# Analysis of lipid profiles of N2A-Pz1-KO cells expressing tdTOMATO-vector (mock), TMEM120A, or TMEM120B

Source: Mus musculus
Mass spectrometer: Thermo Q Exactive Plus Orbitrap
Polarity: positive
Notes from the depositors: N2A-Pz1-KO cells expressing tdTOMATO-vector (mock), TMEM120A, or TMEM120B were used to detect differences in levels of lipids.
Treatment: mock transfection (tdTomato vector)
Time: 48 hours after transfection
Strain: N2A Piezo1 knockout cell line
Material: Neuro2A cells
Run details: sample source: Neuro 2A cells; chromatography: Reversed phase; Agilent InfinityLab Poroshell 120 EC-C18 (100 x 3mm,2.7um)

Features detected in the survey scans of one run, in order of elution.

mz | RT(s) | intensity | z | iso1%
620.3225 | 578 | 9.6e4 | - | -
805.5118 | 578 | 9.6e4 | - | -
1067.6899 | 579 | 1.1e5 | - | -
371.1005 | 579 | 7.9e4 | - | -
352.3202 | 579 | 2.2e5 | - | -
306.2995 | 580 | 2.1e5 | - | -
553.3320 | 580 | 1.5e5 | - | -
343.2107 | 580 | 1.4e5 | - | -
735.4062 | 580 | 1.3e5 | - | -
304.2555 | 580 | 8.9e4 | - | -
522.7342 | 580 | 8.6e4 | - | -
720.4408 | 580 | 7.9e4 | - | -
380.1978 | 580 | 7.7e4 | - | -
363.1711 | 581 | 3.9e5 | 1 | 25
698.4589 | 581 | 3.2e5 | - | -
451.2793 | 581 | 2.6e5 | - | -
681.3595 | 581 | 2.6e5 | 1 | 65
629.3140 | 581 | 1.4e5 | - | -
1047.6364 | 581 | 1.4e5 | - | -
526.3649 | 581 | 1.0e5 | - | -
364.3412 | 581 | 9.5e4 | - | -
691.3132 | 581 | 9.2e4 | - | -
301.2366 | 581 | 8.3e4 | - | -
699.3703 | 581 | 1.2e5 | 1 | 48
492.3076 | 582 | 6.0e5 | - | -
303.2523 | 582 | 5.0e5 | - | -
325.2342 | 582 | 2.9e5 | - | -
436.2605 | 582 | 1.6e5 | - | -
553.3858 | 582 | 9.2e4 | - | -
483.4078 | 582 | 2.9e5 | - | -
385.1531 | 582 | 1.0e5 | - | -
334.3307 | 582 | 7.6e4 | - | -
506.3592 | 583 | 1.0e5 | - | -
639.4049 | 583 | 9.8e4 | - | -
493.3113 | 583 | 1.9e5 | - | -
408.2290 | 583 | 1.5e5 | 1 | 30
699.4622 | 583 | 1.2e5 | - | -
486.3451 | 583 | 9.3e4 | - | -
636.4222 | 584 | 1.3e5 | - | -
1048.6394 | 584 | 9.2e4 | - | -
321.2052 | 584 | 8.7e4 | - | -
439.4250 | 584 | 8.5e4 | - | -
1008.6982 | 584 | 8.4e4 | - | -
662.3991 | 584 | 7.7e4 | - | -
983.6085 | 584 | 4.1e5 | 1 | 62
462.2966 | 584 | 4.0e5 | - | -
638.4015 | 584 | 3.0e5 | - | -
320.3152 | 584 | 1.7e5 | - | -
610.4067 | 584 | 9.0e4 | - | -
596.3702 | 584 | 8.2e4 | 1 | 53
353.3235 | 584 | 8.0e4 | - | -
468.2947 | 584 | 7.8e4 | - | -
1023.6367 | 585 | 6.3e5 | 1 | 51
640.4172 | 585 | 3.4e5 | 1 | 48
539.3337 | 585 | 9.4e4 | - | -
1004.5757 | 585 | 8.6e4 | - | -
581.4279 | 585 | 2.4e5 | 1 | 38
567.4123 | 585 | 2.3e5 | - | -
456.3076 | 585 | 1.8e5 | - | -
692.4483 | 585 | 1.3e5 | - | -
534.2267 | 585 | 1.2e5 | - | -
360.2314 | 585 | 1.1e5 | - | -
660.3841 | 585 | 8.7e4 | - | -
587.3545 | 586 | 4.0e5 | - | -
488.3548 | 586 | 3.7e5 | 1 | 16
1005.5899 | 586 | 1.5e5 | 1 | 72
608.3907 | 586 | 8.6e4 | - | -
660.4221 | 586 | 7.5e4 | - | -
628.4982 | 586 | 4.8e5 | 1 | 39
981.5898 | 586 | 4.2e5 | 1 | 66
518.2635 | 586 | 1.8e5 | - | -
443.3334 | 586 | 1.1e5 | - | -
1009.6236 | 586 | 9.3e4 | 1 | 67
770.4798 | 587 | 5.2e5 | 1 | 48
672.5242 | 587 | 4.2e5 | 1 | 39
580.5400 | 587 | 7.2e4 | - | -
421.2705 | 587 | 3.0e5 | 1 | 28
1003.7065 | 587 | 2.0e5 | 1 | 57
439.2812 | 587 | 1.5e5 | 1 | 24
337.1554 | 587 | 1.2e5 | - | -
792.4617 | 587 | 1.1e5 | - | -
509.3331 | 587 | 9.7e4 | - | -
714.4303 | 587 | 7.3e4 | - | -
394.2944 | 587 | 7.2e4 | - | -
650.4378 | 588 | 4.7e5 | - | -
588.3578 | 588 | 1.4e5 | - | -
362.3620 | 588 | 7.7e4 | - | -
982.0915 | 588 | 7.4e4 | - | -
716.4461 | 588 | 1.2e5 | - | -
983.6408 | 589 | 1.6e5 | 1 | 74
320.2425 | 589 | 1.1e5 | - | -
525.2752 | 589 | 1.1e5 | - | -
508.3560 | 589 | 9.6e4 | - | -
667.4773 | 589 | 7.6e4 | - | -
694.4641 | 589 | 4.0e5 | - | -
651.4413 | 589 | 2.2e5 | - | -
961.6594 | 589 | 1.8e5 | 1 | 51
520.3160 | 589 | 1.8e5 | - | -
1003.5720 | 589 | 1.2e5 | - | -
662.4377 | 589 | 1.1e5 | - | -
399.3074 | 589 | 9.4e4 | - | -
595.9404 | 589 | 8.3e4 | - | -
512.3606 | 589 | 7.8e4 | - | -
963.7119 | 589 | 7.3e4 | - | -
584.4722 | 590 | 5.6e5 | - | -
573.5360 | 590 | 1.5e5 | - | -
554.3231 | 590 | 5.2e5 | - | -
532.3373 | 590 | 2.1e5 | 1 | 33
512.3339 | 591 | 2.4e5 | 1 | 25
594.3519 | 591 | 2.3e5 | 1 | 33
695.4675 | 591 | 1.7e5 | - | -
622.4066 | 591 | 8.1e4 | - | -
693.4514 | 591 | 7.3e4 | - | -
586.3445 | 591 | 8.2e4 | - | -
676.4148 | 592 | 2.0e5 | 1 | 38
395.3554 | 592 | 1.6e5 | - | -
664.4173 | 592 | 8.6e4 | - | -
379.2373 | 592 | 7.3e4 | - | -
555.3266 | 593 | 1.9e5 | - | -
380.3364 | 593 | 2.3e5 | 1 | 19
351.2135 | 593 | 1.6e5 | - | -
578.3444 | 593 | 1.2e5 | 1 | 38
358.3098 | 594 | 1.3e5 | 1 | 35
464.4304 | 594 | 1.2e5 | - | -
385.2917 | 595 | 3.3e5 | 1 | 31
332.3153 | 595 | 2.9e5 | 1 | 27
363.3098 | 595 | 1.9e5 | 1 | 29
756.5010 | 595 | 8.3e4 | 1 | 65
552.3053 | 595 | 5.3e5 | 1 | 34
438.2974 | 595 | 3.7e5 | 1 | 26
377.3253 | 595 | 1.1e5 | - | -
375.3655 | 595 | 1.0e5 | - | -
623.4517 | 595 | 7.8e4 | - | -
303.2313 | 595 | 7.5e4 | - | -
554.1751 | 596 | 1.7e5 | 1 | 41
374.3258 | 596 | 8.6e4 | - | -
478.4465 | 596 | 8.4e4 | - | -
541.4497 | 597 | 1.8e5 | - | -
412.4143 | 597 | 1.0e5 | - | -
506.3590 | 597 | 8.5e4 | - | -
351.2499 | 597 | 5.1e5 | 1 | 22
329.2680 | 597 | 4.6e5 | 1 | 18
514.3497 | 597 | 2.5e5 | - | -
401.3732 | 597 | 2.1e5 | - | -
378.3571 | 597 | 8.8e4 | - | -
574.2872 | 597 | 8.6e4 | - | -
585.4757 | 598 | 1.9e5 | 1 | 23
311.2577 | 598 | 1.8e5 | - | -
374.2895 | 598 | 8.4e4 | - | -
374.3622 | 598 | 3.8e5 | - | -
462.2958 | 598 | 3.0e5 | 1 | 33
411.2524 | 598 | 1.1e5 | - | -
390.3359 | 598 | 7.6e4 | - | -
346.2946 | 599 | 3.5e5 | - | -
317.2470 | 599 | 1.4e5 | - | -
634.3704 | 599 | 1.2e5 | - | -
726.4908 | 599 | 9.7e4 | 1 | 37
365.3045 | 599 | 7.7e4 | - | -
350.3259 | 599 | 4.2e5 | 1 | 20
333.2993 | 599 | 1.4e5 | - | -
482.4038 | 599 | 1.1e5 | 1 | 26
579.4256 | 599 | 7.9e4 | 2 | 66
443.2786 | 599 | 7.7e4 | - | -
515.3531 | 600 | 7.5e4 | - | -
676.4536 | 600 | 1.7e5 | - | -
497.2869 | 600 | 7.9e4 | - | -
492.3312 | 601 | 1.7e5 | - | -
704.4465 | 601 | 9.5e4 | 1 | 41
302.2449 | 601 | 4.8e5 | - | -
537.3737 | 601 | 2.5e5 | - | -
562.4095 | 601 | 1.3e5 | - | -
498.2763 | 602 | 2.8e5 | 1 | 36
668.4489 | 602 | 2.6e5 | 1 | 39
420.4041 | 602 | 1.5e5 | - | -
652.4542 | 602 | 1.2e5 | 1 | 46
325.3208 | 602 | 1.9e5 | - | -
558.3524 | 602 | 1.6e5 | - | -
454.3884 | 602 | 1.5e5 | 1 | 28
513.2951 | 602 | 1.0e5 | - | -
540.4462 | 603 | 5.3e5 | - | -
411.1714 | 603 | 3.4e5 | - | -
428.1980 | 603 | 1.0e5 | - | -
604.3941 | 604 | 1.9e5 | 1 | 37
303.2482 | 604 | 8.8e4 | - | -
490.4096 | 604 | 8.1e4 | - | -
420.3313 | 605 | 1.8e5 | - | -
334.2946 | 605 | 9.9e4 | - | -
774.5925 | 605 | 7.7e4 | - | -
339.2500 | 607 | 1.5e5 | 1 | 26
699.3704 | 607 | 8.8e4 | - | -
464.3131 | 607 | 8.1e4 | - | -
318.2997 | 607 | 7.7e4 | - | -
652.4176 | 607 | 7.5e4 | 1 | 35
512.2917 | 607 | 2.8e5 | - | -
427.3024 | 607 | 2.6e5 | 1 | 27
337.2715 | 607 | 1.5e5 | - | -
317.2681 | 607 | 1.3e5 | - | -
422.3470 | 608 | 2.1e5 | 1 | 27
405.3205 | 608 | 1.5e5 | 1 | 24
681.3598 | 608 | 1.2e5 | - | -
